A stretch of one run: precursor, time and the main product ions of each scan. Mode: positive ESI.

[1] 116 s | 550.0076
238.9523:28 253.2721:16 268.9173:50 290.2641:33 295.0799:38 322.9388:41 339.9368:60 354.7899:53 414.3051:32 420.9229:51 463.8311:46 467.0391:27 469.2543:32 474.2501:23 517.4903:51 526.8437:17 526.9968:78 527.4964:100 527.5375:23 528.0170:34 528.4510:14 531.4945:37 531.9987:48 532.1592:13 534.2939:16 538.5159:53 540.4876:37 541.8936:32

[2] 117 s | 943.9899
184.1690:15 215.9546:32 405.9713:44 410.7921:28 439.0102:41 505.1375:44 506.8546:14 526.0910:36 582.7924:41 622.0464:45 625.7855:32 626.9199:42 649.7471:36 754.2989:30 922.0073:25 930.3381:42 943.9918:100

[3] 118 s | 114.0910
80.3693:14 82.5349:33 102.5316:53 114.0930:100

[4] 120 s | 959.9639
200.9851:52 228.9098:38 308.7997:5 497.8761:52 497.9294:29 544.7338:13 614.7296:34 621.3521:36 631.7971:32 698.9678:49 710.0858:28 711.9623:27 788.8311:23 940.2842:30 959.9613:100

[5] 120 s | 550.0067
113.9614:100 115.9651:35 179.0148:40 184.0017:49 229.9245:47 243.9441:38 247.9346:26 260.9637:29 286.9307:47 315.0105:31 342.9120:56 364.3987:55 371.1045:63 371.8708:40 388.9613:37 395.4811:60 409.0612:34 451.5103:34 453.2863:39 470.9868:40 474.0767:34 488.0378:47 494.9838:32 525.9859:43 526.9920:52 527.4824:32 528.5102:28 531.5034:50

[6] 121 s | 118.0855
91.0386:44 118.0883:100

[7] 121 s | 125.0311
93.0233:47 106.9916:100 120.9850:42

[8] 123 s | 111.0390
87.0024:65 92.0582:23 96.0099:30 97.0334:37 99.0120:100 108.0161:33 108.0946:11 111.0390:23

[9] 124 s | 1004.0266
157.0849:37 373.0141:30 393.0102:17 486.9756:28 487.3618:23 517.8428:19 519.5181:40 523.7679:30 589.1346:24 679.7033:35 692.8792:18 738.5264:16 741.3979:21 791.0103:13 822.9329:11 838.8633:36 839.0073:27 859.3174:20 860.7749:17 922.0189:19 942.5351:10 943.9909:100 944.1104:21 944.9778:25 944.9884:20 945.9883:14 949.4811:24 950.2960:14

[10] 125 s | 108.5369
87.0036:39 89.5057:29 96.0099:14 97.5117:17 98.5113:100 99.0114:17

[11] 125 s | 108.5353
87.0005:28 87.0895:16 87.5316:8 89.5087:20 97.5098:8 98.5120:100

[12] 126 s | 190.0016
99.9513:13 105.9639:34 111.0516:35 112.0405:30 113.0000:16 122.9875:15 125.9550:48 129.0550:36 130.0552:38 136.9572:33 141.0069:13 141.9575:38 143.9994:40 145.0127:30 147.0210:40 147.9743:27 149.9666:39 155.1054:37 156.1098:33 165.9805:34 167.9791:100 170.9838:28 173.1142:30

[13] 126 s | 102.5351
79.0145:45 84.9617:31 88.0234:100 88.1055:6 89.0091:12 97.0294:43 100.0308:35

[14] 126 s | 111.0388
87.0013:43 88.0215:34 98.0169:38 99.0143:100 99.8778:13 111.0390:23

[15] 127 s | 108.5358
88.5052:31 89.0109:37 96.0120:42 96.5112:26 97.5118:30 98.5111:100 98.6458:10

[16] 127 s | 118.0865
83.0160:24 118.0860:100

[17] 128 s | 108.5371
86.4118:15 86.6115:15 87.0041:30 91.8217:11 96.0101:32 97.5137:30 97.7219:6 98.0110:14 98.5122:100 105.8186:10

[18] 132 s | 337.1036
189.1666:44 195.1326:34 217.0428:18 220.9408:9 239.8353:21 243.0323:33 250.9365:27 253.0002:27 260.9319:17 279.0056:17 279.0787:27 289.9663:34 314.8803:19 320.2900:14 321.2656:40 322.3069:34 335.2106:23 337.1007:100

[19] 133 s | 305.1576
135.0608:31 151.0057:55 169.0527:100 173.9838:61 199.9467:91 280.8849:30 285.0282:44

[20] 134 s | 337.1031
78.8951:5 89.0616:45 125.0353:31 176.9938:39 200.0028:46 209.0662:39 219.1742:33 235.0564:35 237.0662:38 240.0907:24 241.0713:30 245.1131:32 277.1093:45 296.8343:32 303.1076:44 317.0994:24 319.2944:29 320.2650:26 321.3153:36 337.1035:100

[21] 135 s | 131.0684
90.0154:62 97.0275:47 111.0223:100 112.0511:42

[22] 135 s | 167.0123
84.9600:100 93.9832:45 107.0678:35 121.9667:39 125.9484:37 125.9841:32 140.9503:42 143.9983:46 150.9691:61 151.0961:54 162.0114:39

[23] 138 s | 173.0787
84.9581:49 90.9040:14 114.0889:39 131.9301:36 132.0062:43 149.9352:32 150.0106:66 153.0549:49 155.1130:54 156.1024:50 161.0617:44 173.0795:100

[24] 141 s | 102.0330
79.0162:48 82.0210:44 88.0231:56 89.0129:25 97.0304:100 100.0150:12

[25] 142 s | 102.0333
79.0135:32 88.0215:100 88.0831:13 97.0293:49

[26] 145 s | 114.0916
92.0333:52 114.0939:100

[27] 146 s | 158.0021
79.0541:95 95.0869:100 97.9658:73 105.9802:76 106.9859:81 139.9631:71 141.9599:68 146.9583:57

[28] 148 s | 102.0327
79.0180:19 79.0877:4 81.0122:15 84.9581:13 88.0217:100 93.8734:5 97.0285:21

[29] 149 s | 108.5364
87.0029:26 95.7900:8 96.0061:20 97.5138:24 98.5118:100

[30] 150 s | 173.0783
85.1029:69 90.9002:32 131.9255:44 142.8163:31 150.0134:57 155.1080:52 167.0426:40 173.0785:100

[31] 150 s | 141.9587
84.0425:68 84.9563:57 99.8977:45 99.9513:32 102.0290:75 111.0433:100 118.0791:10 118.9708:51 123.9418:65

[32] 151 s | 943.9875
306.2514:17 323.2353:10 328.9396:15 359.9723:13 432.9001:19 464.4478:13 468.2772:9 477.7980:15 509.7231:7 520.1890:7 587.2834:17 594.7987:16 625.8948:12 642.1228:12 659.1964:17 780.6951:15 795.7253:13 799.0204:21 818.7640:8 827.7764:12 866.7814:11 874.7126:11 902.0453:6 922.0374:13 934.9278:10 943.9866:100

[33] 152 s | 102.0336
79.0162:65 84.9599:43 88.0230:100 89.0278:48 97.0118:45 100.0308:40

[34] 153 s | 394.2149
187.0561:78 215.0644:75 224.0424:48 225.0164:40 232.2516:7 249.0096:29 254.1492:64 299.9042:70 311.1834:72 317.2622:59 331.1571:53 337.0145:64 347.1884:49 354.2284:36 372.1854:48 377.3230:53 378.3664:60 394.2116:100

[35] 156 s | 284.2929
85.1021:51 113.1333:55 162.0218:54 192.0209:36 243.0509:45 267.2476:15 284.2909:100

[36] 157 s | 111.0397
78.1429:5 89.5068:60 90.5254:46 98.5168:100 99.0095:38 99.4194:14 101.9567:32

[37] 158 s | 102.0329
79.0170:65 88.0237:100 97.0294:51

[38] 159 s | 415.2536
89.0681:25 131.1617:23 133.0875:100 138.0319:32 142.8900:18 156.0651:13 159.0044:22 175.1000:26 177.1102:79 179.1133:30 191.9162:5 221.1371:24 229.0754:19 266.9130:21 288.9684:14 303.0212:20 317.1950:21 322.0714:20 327.1988:45 328.2046:22 347.1589:18 371.2218:28 413.3225:16

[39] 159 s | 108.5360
87.0061:48 89.5049:84 90.9495:29 97.5157:39 98.5109:100 98.5333:84 98.5689:15 99.1836:15 99.5641:15 100.6881:20

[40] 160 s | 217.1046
133.9264:38 134.9614:27 194.9410:25 195.0548:44 195.0992:10 209.0691:44 217.1057:100

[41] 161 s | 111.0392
77.9989:36 87.0034:43 96.0061:69 97.0315:77 99.0128:100 108.0141:51

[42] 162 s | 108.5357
86.0058:18 89.5049:23 97.5124:20 98.5107:100 99.0570:4 99.8162:10 100.7838:12 107.0225:24

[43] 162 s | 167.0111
84.9595:61 93.0700:41 109.0600:45 133.0789:12 137.0433:35 143.9971:30 145.9623:35 149.9424:33 149.9668:89 151.0968:100 162.0041:43

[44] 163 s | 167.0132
84.9599:86 106.9505:100 115.0209:89 125.9885:91 129.9328:45 148.0352:68 154.9694:55 162.0066:57

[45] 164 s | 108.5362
87.0043:100 99.0095:33 99.8997:29 103.9497:10

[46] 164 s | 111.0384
87.0040:83 88.0327:37 90.0059:64 97.0275:100 99.0116:98

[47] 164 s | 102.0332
78.8880:9 79.0184:29 79.0718:7 84.9544:12 88.0233:100 97.0288:14 100.0348:25

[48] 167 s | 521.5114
177.1075:62 248.9186:38 273.0275:40 277.9472:12 289.0191:51 289.1441:58 337.1094:58 342.8165:16 425.2738:21 460.9413:37 462.8212:36 479.1983:42 498.5066:54 503.3012:100 504.3112:42 505.3163:35 507.4949:36

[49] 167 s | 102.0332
79.0188:36 84.9600:20 88.0220:100 91.0254:22

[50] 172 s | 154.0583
109.0621:61 113.9637:91 119.0490:39 121.0376:51 127.0357:47 130.0190:65 137.0946:53 139.0381:80 151.0375:43 154.0578:100

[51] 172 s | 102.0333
79.0126:14 88.0230:100 89.0185:5 97.0297:50 99.0253:19

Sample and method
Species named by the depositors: Homo sapiens
Instrument: maXis
Material: personal beauty product
Method: UPLC-Q-TOF maXis positive mode
Dataset: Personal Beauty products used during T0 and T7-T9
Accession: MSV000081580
